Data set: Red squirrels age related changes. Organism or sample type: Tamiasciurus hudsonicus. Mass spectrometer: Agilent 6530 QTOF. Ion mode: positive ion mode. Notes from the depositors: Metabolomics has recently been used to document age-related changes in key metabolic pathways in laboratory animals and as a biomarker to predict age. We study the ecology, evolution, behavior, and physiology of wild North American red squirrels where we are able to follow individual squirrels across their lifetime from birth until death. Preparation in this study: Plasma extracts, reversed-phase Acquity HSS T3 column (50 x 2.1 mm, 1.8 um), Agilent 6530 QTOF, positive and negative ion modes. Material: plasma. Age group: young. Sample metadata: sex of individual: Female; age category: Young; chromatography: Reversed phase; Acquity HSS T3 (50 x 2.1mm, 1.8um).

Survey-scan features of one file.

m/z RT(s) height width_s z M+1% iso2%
129.978 1442 2.8e3 7 - - -
92.966 1442 2.7e3 7 - - -
64.016 1442 2.4e3 5 - - -
142.990 1442 6.6e3 8 - - -
860.499 1442 5.2e3 4 1 55 47
155.003 1442 3.8e3 7 - - -
718.544 1442 3.6e3 4 - - -
870.524 1442 3.0e3 4 1 73 -
864.509 1442 2.5e3 4 - - -
410.755 1442 2.5e3 4 - - -
854.569 1443 1.2e4 3 1 51 23
589.248 1443 1.1e4 3 1 37 14
876.551 1443 9.2e3 3 1 56 27
836.500 1443 6.4e3 3 - - -
846.523 1443 5.4e3 3 1 53 -
790.541 1443 4.8e3 6 - - -
205.988 1443 3.8e3 7 1 25 -
858.488 1443 3.7e3 3 - - -
791.032 1443 3.5e3 3 - - -
713.559 1443 3.5e3 3 - - -
827.545 1443 3.3e3 5 1 49 30
838.501 1443 3.1e3 3 1 58 -
840.514 1443 2.8e3 3 1 69 39
803.024 1443 2.5e3 4 - - -
898.482 1443 2.3e3 3 1 47 -
476.315 1443 9.3e3 4 1 35 -
691.574 1443 5.3e3 4 1 50 -
761.031 1443 3.5e3 6 2 88 -
775.532 1443 3.4e3 3 2 82 -
406.740 1443 2.7e3 4 - - -
810.558 1443 2.5e3 6 1 68 -
759.552 1444 6.5e3 5 - - -
752.044 1444 6.3e3 4 2 124 -
796.518 1444 3.1e3 6 2 58 -
770.024 1444 2.4e3 4 1 63 -
760.544 1444 2.3e3 6 - - -
749.037 1444 1.1e4 5 2 91 -
758.023 1444 5.8e3 7 1 69 38
741.534 1444 3.5e3 6 - - -
661.529 1444 3.2e3 4 - - -
815.542 1444 2.6e3 6 - - -
723.880 1444 2.3e3 4 - - -
399.261 1444 2.3e3 7 - - -
776.580 1445 1.3e4 4 1 50 -
792.551 1445 1.1e4 7 1 74 -
381.251 1445 8.7e3 6 2 50 -
380.753 1445 8.3e3 6 - - -
728.553 1445 7.5e3 5 1 25 -
402.265 1445 5.3e3 6 2 52 -
392.763 1445 3.0e3 8 - - -
731.033 1446 5.3e3 5 - - -
401.266 1446 1.2e4 6 - - -
399.763 1446 6.6e3 6 2 58 -
379.252 1446 6.2e3 7 2 50 -
397.263 1446 5.2e3 6 - - -
728.032 1446 4.5e3 5 1 61 58
184.073 1446 3.3e3 6 - - -
724.542 1446 3.3e3 6 - - -
798.513 1447 1.5e4 5 1 55 -
401.764 1447 1.2e4 6 1 23 -
844.508 1447 2.7e3 8 - - -
787.532 1447 6.4e3 7 1 80 48
805.509 1447 4.8e3 3 - - -
786.041 1447 4.2e3 4 2 87 -
434.761 1448 4.3e3 4 2 54 -
777.050 1448 4.5e3 3 2 131 -
755.031 1448 4.1e3 4 2 88 -
824.572 1448 3.1e3 2 - - -
782.027 1448 2.7e3 4 - - -
639.265 1448 2.5e3 3 - - -
846.523 1448 2.3e3 3 2 83 -
403.754 1449 1.1e4 3 2 50 -
774.043 1449 1.0e4 3 2 93 -
526.330 1449 3.3e3 4 1 40 -
908.496 1449 3.3e3 3 1 70 77
947.500 1449 2.6e3 3 1 70 -
706.550 1449 1.3e4 4 - - -
361.167 1449 7.2e3 4 1 22 43
834.528 1449 6.0e3 2 2 83 -
728.531 1449 4.7e3 3 1 52 -
432.747 1449 4.5e3 3 2 47 -
775.536 1449 3.4e3 3 2 64 -
815.528 1449 3.4e3 4 2 88 -
896.539 1449 3.2e3 3 - - -
886.506 1449 3.0e3 5 1 49 -
801.036 1449 2.8e3 4 - - -
577.249 1449 2.4e3 4 1 40 -
825.543 1450 1.2e4 3 2 93 -
431.749 1450 7.1e3 4 2 56 -
794.540 1450 6.3e3 5 2 109 -
707.544 1450 5.3e3 3 1 33 -
464.313 1450 5.2e3 4 1 31 -
430.748 1450 4.9e3 3 2 50 -
797.536 1450 4.7e3 2 2 85 -
890.519 1450 3.5e3 4 1 54 28
391.754 1450 1.3e4 3 2 45 -
764.524 1450 8.0e3 4 1 56 -
816.541 1450 6.5e3 3 2 94 -
804.029 1450 4.5e3 4 - - -
818.038 1450 2.4e3 4 2 91 -
